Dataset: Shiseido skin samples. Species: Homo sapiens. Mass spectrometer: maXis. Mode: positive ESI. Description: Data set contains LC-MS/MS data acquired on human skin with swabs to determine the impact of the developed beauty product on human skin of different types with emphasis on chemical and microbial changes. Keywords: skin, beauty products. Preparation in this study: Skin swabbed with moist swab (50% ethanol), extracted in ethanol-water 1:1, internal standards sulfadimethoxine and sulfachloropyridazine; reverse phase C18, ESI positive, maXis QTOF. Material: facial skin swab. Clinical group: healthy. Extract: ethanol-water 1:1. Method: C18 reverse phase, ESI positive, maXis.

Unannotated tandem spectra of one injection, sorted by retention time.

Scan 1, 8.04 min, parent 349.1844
x = np.array([131.0896,148.1154,163.1428,176.1705,179.1771,210.8885,246.9041,302.8358,310.2059,320.8977,331.3015,349.1815])
i = np.array([11,8,7,8,11,8,11,5,10,5,20,100])

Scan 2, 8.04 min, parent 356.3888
x = np.array([132.0874,200.9262,240.9175,267.2707,283.1739,324.1843,332.3055,337.8643,338.8942,340.8638,341.2631,349.3159,354.3081,356.3852])
i = np.array([9,9,14,10,6,10,8,6,7,8,8,6,10,100])

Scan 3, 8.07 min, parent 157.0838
x = np.array([115.9691,157.0830])
i = np.array([20,100])

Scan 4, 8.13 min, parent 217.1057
x = np.array([156.9806,189.5088,200.9260,217.1064])
i = np.array([7,4,11,100])

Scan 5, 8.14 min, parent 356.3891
x = np.array([218.9295,235.0877,240.9162,244.8836,256.0963,312.1776,313.2871,314.3641,320.8554,331.3007,334.3004,350.3073,354.3116,356.3930])
i = np.array([22,26,12,23,30,18,20,20,33,74,27,17,21,100])

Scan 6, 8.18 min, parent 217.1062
x = np.array([158.9692,200.9295,215.1238,217.1064])
i = np.array([5,14,7,100])

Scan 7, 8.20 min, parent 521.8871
x = np.array([81.0322,115.1109,117.0961,173.1552,174.1593,214.1564,231.1922,233.1997,243.1708,311.2946,312.2954,487.3325,505.4064,521.8809])
i = np.array([10,18,13,33,12,9,9,9,9,100,12,11,17,10])

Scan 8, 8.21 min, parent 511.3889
x = np.array([81.0309,115.1114,117.0893,173.1546,174.1548,232.2029,234.1764,311.2154,349.2506,374.9098,389.2644,429.2881,498.4924,509.3767])
i = np.array([12,45,26,100,14,13,12,18,15,13,13,20,13,27])

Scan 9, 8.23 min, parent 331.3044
x = np.array([163.9272,274.1541,284.8203,293.2758,313.2919,313.7668,315.8531,327.8088,329.1544,329.3237,331.3011])
i = np.array([22,19,33,26,25,5,7,7,20,18,100])

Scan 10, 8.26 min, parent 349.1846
x = np.array([99.0631,113.0764,138.9066,162.9107,238.0790,278.9018,296.2894,300.8908,331.3032,332.3141,333.3593,347.2422,349.1841])
i = np.array([6,12,8,7,7,11,5,5,16,5,3,5,100])

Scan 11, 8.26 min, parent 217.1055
x = np.array([158.9783,200.9240,202.1173,217.1040])
i = np.array([4,12,2,100])

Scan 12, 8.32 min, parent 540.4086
x = np.array([81.0323,115.1133,117.0927,173.1536,175.1343,185.1361,214.1529,231.1948,232.1976,233.1742,369.2616,371.2403,425.3207,429.2881])
i = np.array([21,89,43,100,27,10,28,19,10,13,14,13,10,13])

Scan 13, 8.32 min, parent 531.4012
x = np.array([115.0758,115.1100,117.0897,158.9932,173.1567,175.1332,193.0980,235.1735,291.1964,320.8755,393.3000,455.3615,528.4024,529.3926])
i = np.array([41,48,70,35,49,100,45,35,34,33,38,34,33,34])

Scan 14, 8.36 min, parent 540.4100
x = np.array([81.0316,99.0814,101.0993,115.1124,117.0914,135.1004,173.1534,174.1533,175.1339,214.1558,231.1968,233.1761,243.1782,429.2811])
i = np.array([21,12,8,100,48,10,95,11,39,17,29,15,8,20])

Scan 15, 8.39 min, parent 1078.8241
x = np.array([115.1128,173.1576,231.1695,247.1873,605.7598,819.3785,882.1525,890.5195,916.0196,1031.6177,1061.7864,1069.9254,1076.1584,1078.8212])
i = np.array([11,20,14,12,10,13,11,12,10,12,13,11,10,100])

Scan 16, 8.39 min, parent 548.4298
x = np.array([81.0332,115.1109,115.1283,117.1048,173.1529,184.8873,214.1526,233.1875,249.2082,330.2408,384.2772,441.4828,488.3224,528.0071])
i = np.array([60,50,29,21,100,21,49,21,29,30,24,26,23,26])

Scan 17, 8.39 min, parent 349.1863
x = np.array([268.3047,300.8876,306.7543,309.2628,347.2426,347.2661,349.1843])
i = np.array([14,8,12,6,5,4,100])

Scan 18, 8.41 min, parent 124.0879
x = np.array([121.4258,124.0873])
i = np.array([1,100])

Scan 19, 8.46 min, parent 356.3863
x = np.array([176.9712,200.9276,219.9399,278.9020,338.8691,342.9454])
i = np.array([64,79,87,23,100,60])

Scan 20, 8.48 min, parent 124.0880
x = np.array([123.0914,123.1169,124.0873,124.2994])
i = np.array([14,6,100,3])

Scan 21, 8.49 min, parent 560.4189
x = np.array([85.1000,115.1107,117.0924,173.1533,175.1349,233.1837,240.9897,291.2107,382.8271,468.8350,498.8755,557.4114,558.3970,558.4305])
i = np.array([58,41,42,37,100,43,30,47,26,30,30,70,37,26])

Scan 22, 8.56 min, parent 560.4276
x = np.array([117.0887,173.1526,175.1425,233.1868,243.1729,308.8788,325.1619,389.2555,427.2312,468.8331,478.8307,521.7521,534.6976,542.3331])
i = np.array([21,100,25,19,24,22,22,22,18,18,17,24,15,20])

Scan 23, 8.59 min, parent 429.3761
x = np.array([99.0761,119.0861,126.1022,149.0945,226.9488,275.2729,278.9002,287.1286,293.0008,313.1914,384.3652,403.8390,411.3616])
i = np.array([19,100,87,100,94,87,75,79,57,85,57,71,50])

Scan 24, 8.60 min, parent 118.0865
x = np.array([118.0886,118.1259])
i = np.array([100,18])

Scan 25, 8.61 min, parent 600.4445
x = np.array([101.1217,115.1117,175.1433,177.1162,231.1984,241.2010,299.0551,301.2231,347.2763,350.2691,369.2531,371.2421,387.2729,600.4502])
i = np.array([25,100,40,35,34,23,25,28,27,24,27,65,25,46])

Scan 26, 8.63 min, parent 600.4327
x = np.array([81.0338,115.1141,117.0916,173.1546,174.1599,175.1330,214.1570,231.1990,233.1726,243.1780,272.2047,347.2824,369.2596,371.2441])
i = np.array([22,36,55,100,15,14,9,29,26,16,12,17,13,10])

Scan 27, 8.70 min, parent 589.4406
x = np.array([115.1141,116.1280,117.0917,173.1540,173.2049,174.1409,175.1356,217.1842,233.1798,233.2381,291.2135,439.7963,586.8144,587.5493])
i = np.array([22,5,38,22,5,5,17,5,10,4,7,5,5,100])

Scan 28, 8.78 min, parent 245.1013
x = np.array([124.0872,245.0977])
i = np.array([20,100])

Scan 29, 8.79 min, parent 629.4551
x = np.array([81.0328,115.1124,117.0915,173.1550,174.1569,175.1329,214.1533,231.1952,233.1751,251.1845,349.2493,369.2677,371.2442,445.3152])
i = np.array([8,35,20,100,9,16,9,22,22,8,8,10,16,12])

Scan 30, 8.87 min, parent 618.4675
x = np.array([115.0762,115.1102,117.0919,118.0946,119.0993,173.1496,175.1344,233.1738,302.8315,339.1817,429.2831,616.3998,616.4449,618.4722])
i = np.array([67,81,80,46,35,100,100,83,31,34,39,35,48,39])

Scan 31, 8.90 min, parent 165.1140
x = np.array([124.0839,148.0870,165.1159])
i = np.array([26,25,100])

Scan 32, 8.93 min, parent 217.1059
x = np.array([80.9474,217.1048])
i = np.array([6,100])

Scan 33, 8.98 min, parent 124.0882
x = np.array([123.0920,123.9613,124.0373,124.0874,124.1160,124.1363])
i = np.array([17,2,4,100,4,2])

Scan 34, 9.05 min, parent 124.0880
x = np.array([123.0907,124.0391,124.0870,124.1432])
i = np.array([11,4,100,1])

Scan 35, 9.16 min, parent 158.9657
x = np.array([90.9784,158.9632])
i = np.array([100,39])

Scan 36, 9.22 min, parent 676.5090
x = np.array([117.0909,157.1190,159.1371,173.1548,175.1327,176.1353,233.1748,333.2161,350.2563,360.8574,465.3411,573.4292,596.2997,602.6508])
i = np.array([87,39,47,100,53,62,81,37,44,48,41,44,44,38])

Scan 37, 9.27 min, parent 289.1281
x = np.array([80.9472,115.0694,174.0257,222.9781,224.9036,289.1252])
i = np.array([18,9,10,8,4,100])

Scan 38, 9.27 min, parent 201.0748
x = np.array([90.9764,159.1005,201.0779])
i = np.array([37,36,100])

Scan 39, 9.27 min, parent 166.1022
x = np.array([106.9048,123.0929,125.0830,131.0673,148.0944,166.1012])
i = np.array([23,21,13,15,25,100])

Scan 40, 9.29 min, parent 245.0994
x = np.array([124.0878,158.9583,163.1233,204.9822,221.0067,245.0978])
i = np.array([18,20,9,12,11,100])

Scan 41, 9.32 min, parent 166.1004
x = np.array([108.0643,110.0629,125.0875,166.0973])
i = np.array([32,43,20,100])

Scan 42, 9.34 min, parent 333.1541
x = np.array([151.0965,163.9076,331.2090,333.1515])
i = np.array([26,32,9,100])

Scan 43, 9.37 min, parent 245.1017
x = np.array([124.0851,158.9896,161.0148,187.1254,200.1212,204.1100,209.8098,245.0993])
i = np.array([15,8,12,14,4,13,4,100])

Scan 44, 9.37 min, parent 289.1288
x = np.array([80.9526,184.8891,222.9780,242.9139,287.1136,287.1386,289.1245])
i = np.array([22,21,13,13,12,14,100])

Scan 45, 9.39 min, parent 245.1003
x = np.array([107.9667,185.1276,245.1014])
i = np.array([17,16,100])

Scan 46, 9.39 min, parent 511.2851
x = np.array([142.9389,208.2095,216.9223,226.9528,232.9105,240.9125,302.8564,365.0031,420.7802,448.2545,451.3065,469.3820,470.3671,511.2827])
i = np.array([100,20,18,15,11,15,18,14,17,16,15,47,17,29])

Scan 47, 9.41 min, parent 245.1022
x = np.array([90.9798,107.9659,192.1904,202.0975,245.0986])
i = np.array([18,20,20,16,100])

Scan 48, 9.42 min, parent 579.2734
x = np.array([142.9346,164.9208,164.9602,164.9982,175.1299,210.9300,233.2212,318.1026,330.8854,382.8319,467.7991,496.8328,530.3064,576.3616])
i = np.array([10,100,10,6,12,27,12,8,8,8,7,7,8,7])

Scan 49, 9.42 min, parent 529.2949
x = np.array([142.9379,142.9718,147.0031,158.9736,208.9183,226.9499,305.0383,364.8269,409.9029,502.5852,511.2889,512.2814,526.3524,526.3986])
i = np.array([94,17,15,21,20,16,13,12,12,11,100,38,15,22])

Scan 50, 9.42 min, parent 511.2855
x = np.array([142.9388,160.9501,511.2847])
i = np.array([100,12,18])

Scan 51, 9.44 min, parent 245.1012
x = np.array([107.9695,175.9573,245.1012])
i = np.array([11,17,100])

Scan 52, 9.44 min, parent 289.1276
x = np.array([162.0670,177.2021,184.8930,200.1226,212.0815,219.0757,222.9726,241.9183,243.1214,244.1382,286.7518,287.1414])
i = np.array([86,18,75,71,70,50,100,58,62,62,30,87])

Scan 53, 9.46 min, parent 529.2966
x = np.array([142.9384,158.9655,192.9471,222.9758,294.9415,294.9682,300.8881,412.8742,511.1898,511.2851,511.5755,512.3080,513.2741,529.2942])
i = np.array([100,13,12,14,10,14,13,11,12,74,14,19,19,18])

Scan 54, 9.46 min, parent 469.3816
x = np.array([103.1022,132.9886,310.8387,318.1822,363.8259,380.0390,389.8168,469.3764])
i = np.array([4,14,10,12,10,18,3,100])

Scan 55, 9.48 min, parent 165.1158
x = np.array([108.0469,124.0895,148.1241,165.1127])
i = np.array([36,65,28,100])

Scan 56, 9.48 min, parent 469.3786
x = np.array([193.0000,199.0300,267.0017,287.1768,352.8400,422.7928,424.8347,467.2841,467.3557,469.3804])
i = np.array([17,18,14,7,28,40,13,27,23,100])

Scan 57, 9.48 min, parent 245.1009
x = np.array([124.0832,164.1014,176.0706,245.1004])
i = np.array([8,15,15,100])

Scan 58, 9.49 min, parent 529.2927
x = np.array([142.9383,142.9606,158.0201,160.9505,226.9499,261.1316,323.1642,445.7452,483.7655,511.2890,511.4979,512.2797,523.6339,529.2861])
i = np.array([100,10,10,11,12,12,8,10,9,60,23,24,10,15])

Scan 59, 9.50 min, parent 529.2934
x = np.array([142.9397,142.9682,158.9241,160.9472,162.9427,208.9062,358.9363,459.2557,462.7690,484.9481,511.2815,512.2943,527.2584,529.2895])
i = np.array([100,16,8,26,12,8,15,4,10,9,81,9,8,44])

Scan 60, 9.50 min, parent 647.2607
x = np.array([90.9741,142.9630,164.9224,195.1255,206.9666,212.9359,232.9086,278.9167,283.2574,310.1967,422.8826,494.0583,645.4512,647.2606])
i = np.array([14,13,87,15,14,15,100,16,16,13,13,22,16,42])

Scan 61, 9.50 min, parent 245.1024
x = np.array([92.9867,124.0872,131.0588,141.0635,163.0939,245.0988])
i = np.array([13,14,15,12,17,100])

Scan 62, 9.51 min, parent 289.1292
x = np.array([219.9552,220.9426,241.9307,267.0270,287.1284])
i = np.array([28,63,100,79,94])

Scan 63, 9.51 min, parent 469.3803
x = np.array([90.9788,219.0264,252.8697,276.8908,285.8174,287.1759,287.2080,287.6891,344.8221,364.6885,422.8239,467.3719,467.4220,469.3771])
i = np.array([13,8,9,8,6,4,7,5,10,2,7,11,8,100])

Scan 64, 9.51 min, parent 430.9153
x = np.array([133.0852,200.9954,226.9518,282.8694,284.8158,293.1884,294.9293,299.6777,300.8783,352.9175,391.2882,414.9605,429.2129,429.3267])
i = np.array([30,25,100,16,17,21,19,20,44,21,15,17,25,42])

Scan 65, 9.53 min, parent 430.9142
x = np.array([80.9468,90.9772,158.9677,200.9499,226.9536,294.9403,300.8887,323.8718,360.9932,362.8280,368.8777,416.2513,429.3116])
i = np.array([9,23,29,20,100,28,18,15,13,12,19,12,24])

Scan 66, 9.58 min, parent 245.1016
x = np.array([124.0875,136.0869,174.1039,245.0988])
i = np.array([12,7,16,100])

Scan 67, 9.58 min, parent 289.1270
x = np.array([175.0122,254.2623,287.1479,289.1259])
i = np.array([25,19,24,100])

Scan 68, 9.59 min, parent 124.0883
x = np.array([123.0927,123.9579,124.0363,124.0871])
i = np.array([13,1,4,100])

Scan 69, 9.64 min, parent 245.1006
x = np.array([90.9761,158.9635,162.0993,176.0651,202.0978,204.1372,245.1005])
i = np.array([37,56,27,30,35,31,100])

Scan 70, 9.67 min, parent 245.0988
x = np.array([124.0864])
i = np.array([100])

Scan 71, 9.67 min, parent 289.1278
x = np.array([204.9887,208.1175,289.1256])
i = np.array([23,39,100])

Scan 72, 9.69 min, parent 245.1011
x = np.array([124.0845,126.0761,158.9623,176.0652,194.0075,222.9847,243.2909,245.1017])
i = np.array([14,8,10,12,23,5,9,100])

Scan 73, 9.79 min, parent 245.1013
x = np.array([86.1004,148.0861,200.0716,202.1091,229.1653,245.1003])
i = np.array([18,11,7,5,6,100])

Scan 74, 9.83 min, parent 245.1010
x = np.array([107.9662,124.0878,124.1123,158.9630,171.9012,175.9654,205.1042,245.1008])
i = np.array([25,28,18,42,3,18,17,100])

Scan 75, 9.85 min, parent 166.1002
x = np.array([108.8954,124.0850,125.0858,126.0827,166.0963])
i = np.array([10,36,19,33,100])

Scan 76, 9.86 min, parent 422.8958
x = np.array([87.0622,158.9629,222.9041,226.9520,240.9188,241.9193,242.9161,280.8988,308.9081,352.8072,358.8572,376.8885,421.2446,421.3075])
i = np.array([36,50,39,64,100,43,30,30,29,38,32,51,27,29])

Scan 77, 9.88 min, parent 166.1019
x = np.array([125.0793,148.0858,166.1008])
i = np.array([29,40,100])

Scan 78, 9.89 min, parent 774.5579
x = np.array([115.0743,115.1133,117.0925,153.0794,157.1272,173.1630,176.1367,214.1634,233.1746,330.2333,523.3835,734.7498,771.5189,772.0423])
i = np.array([50,61,100,55,34,36,51,46,53,62,38,39,39,42])

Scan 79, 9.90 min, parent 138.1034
x = np.array([120.0398,138.1041])
i = np.array([7,100])

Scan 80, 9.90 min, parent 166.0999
x = np.array([111.1124,124.0885,125.0716,125.0947,125.1178])
i = np.array([19,100,78,83,13])

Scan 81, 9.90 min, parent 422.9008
x = np.array([90.9793,222.9071,223.9112,240.9181,242.9238,280.9124,308.9042,313.8872,330.9073,342.8417,360.8638,376.9491,378.8571,421.2058])
i = np.array([14,43,26,100,19,29,74,14,19,13,21,13,21,13])

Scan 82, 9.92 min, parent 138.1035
x = np.array([137.0703,137.1060,138.0658,138.1010])
i = np.array([10,74,15,100])

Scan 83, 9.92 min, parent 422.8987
x = np.array([184.8913,216.9249,218.9183,218.9394,222.8997,226.9783,240.9201,242.9350,300.8794,305.0054,308.9069,342.8466,352.8006,360.8512])
i = np.array([23,24,25,21,21,31,39,32,27,35,100,34,29,29])

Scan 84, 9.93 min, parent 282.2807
x = np.array([207.1069,240.2678])
i = np.array([77,100])

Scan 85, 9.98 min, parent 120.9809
x = np.array([84.9603,102.9710,120.9815])
i = np.array([100,50,40])

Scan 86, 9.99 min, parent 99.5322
x = np.array([79.0188,87.0049,88.0239,91.0276,97.0299])
i = np.array([26,6,100,7,77])

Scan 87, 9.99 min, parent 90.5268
x = np.array([79.0176,88.0235,89.0249])
i = np.array([17,100,5])

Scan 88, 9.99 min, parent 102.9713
x = np.array([79.0194,84.9604,88.0227,97.0285,102.9717])
i = np.array([7,100,15,15,16])

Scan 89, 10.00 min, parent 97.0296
x = np.array([78.9965])
i = np.array([100])

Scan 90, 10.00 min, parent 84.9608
x = np.array([84.0556,84.9603,84.9753])
i = np.array([13,100,21])
